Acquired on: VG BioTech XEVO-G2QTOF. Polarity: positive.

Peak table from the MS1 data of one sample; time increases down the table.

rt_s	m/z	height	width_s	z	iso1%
211	312.117	2.6e2	14	-	-
211	111.020	2.4e2	27	-	-
211	211.131	2.3e2	11	-	-
211	757.223	2.1e2	17	-	-
211	121.064	1.8e2	30	-	-
211	153.092	1.8e2	11	-	-
211	465.154	1.4e2	5	-	-
212	609.291	7.5e2	8	-	-
212	641.271	3.0e2	8	-	-
212	439.286	1.2e2	10	-	-
214	486.261	4.2e2	8	-	-
214	752.326	2.0e2	11	-	-
214	697.292	1.5e2	13	-	-
215	241.071	6.6e2	4	-	-
215	115.039	4.1e2	5	-	-
215	325.113	3.9e2	11	-	-
215	640.297	3.7e2	8	-	-
217	399.233	4.2e2	7	-	-
217	375.164	2.9e2	6	-	-
217	569.201	2.6e2	7	-	-
218	508.223	8.3e2	7	-	-
218	640.259	6.0e2	8	-	-
218	507.199	5.7e2	9	-	-
218	237.184	5.4e2	12	-	-
218	606.264	3.8e2	6	-	-
218	199.143	3.0e2	10	-	-
218	641.293	2.7e2	8	-	-
218	192.147	1.9e2	7	-	-
218	509.173	1.8e2	14	-	-
218	291.195	1.6e2	13	-	-
218	182.982	1.4e2	6	-	-
219	158.960	4.8e2	11	-	-
219	223.133	4.8e2	4	-	-
219	638.264	4.0e2	18	-	-
219	775.196	3.4e2	4	-	-
219	576.265	2.8e2	9	-	-
219	688.264	2.7e2	6	-	-
219	110.020	2.4e2	5	-	-
219	490.181	2.2e2	10	-	-
219	518.275	1.5e2	4	-	-
220	381.227	5.7e2	3	-	-
220	601.233	5.4e2	3	-	-
220	592.292	4.1e2	5	-	-
220	754.340	3.2e2	3	-	-
220	502.200	2.9e2	4	-	-
220	151.037	2.7e2	8	-	-
221	734.317	7.0e2	3	1	49
221	391.081	5.7e2	3	-	-
221	307.129	4.1e2	4	-	-
221	145.100	2.2e2	4	-	-
221	638.249	1.9e2	16	-	-
221	128.950	1.8e2	7	-	-
221	485.248	1.8e2	5	-	-
221	369.121	5.1e2	8	-	-
221	199.149	2.8e2	11	-	-
221	169.085	2.8e2	12	-	-
221	259.207	2.4e2	3	-	-
221	251.169	2.2e2	16	-	-
221	233.153	2.1e2	15	-	-
221	467.248	1.9e2	2	-	-
221	186.952	1.7e2	3	-	-
221	594.290	1.6e2	6	-	-
221	519.236	1.5e2	13	-	-
221	387.205	5.1e2	9	-	-
221	293.100	4.9e2	8	-	-
221	123.119	2.0e2	5	-	-
221	579.221	2.0e2	8	-	-
221	163.149	1.7e2	6	-	-
221	342.128	1.7e2	9	-	-
221	542.207	1.6e2	9	-	-
222	373.067	3.9e2	6	-	-
222	775.220	3.2e2	2	-	-
222	323.116	2.7e2	6	-	-
222	688.254	2.2e2	4	-	-
222	223.096	1.8e2	9	-	-
222	346.131	1.6e2	5	-	-
222	181.123	5.7e2	6	-	-
222	610.303	5.6e2	17	-	-
222	487.160	4.0e2	4	-	-
222	770.321	2.5e2	4	-	-
222	492.183	1.6e2	14	-	-
223	624.268	5.9e2	4	-	-
223	143.106	2.0e2	22	-	-
223	611.315	1.4e2	7	-	-
225	284.111	3.5e2	8	-	-
225	588.267	2.9e2	10	-	-
225	474.249	2.2e2	5	-	-
225	388.200	2.0e2	8	-	-
226	933.269	7.4e2	6	-	-
226	325.109	6.4e2	4	-	-
226	227.129	5.3e2	9	-	-
226	621.239	2.7e2	7	-	-
226	109.027	2.5e2	5	-	-
226	195.101	2.3e2	7	-	-
226	183.063	1.4e2	18	-	-
227	155.106	7.9e2	9	-	-
227	157.047	6.8e2	7	-	-
227	642.305	5.9e2	8	-	-
227	193.050	5.7e2	5	-	-
227	199.059	4.6e2	10	-	-
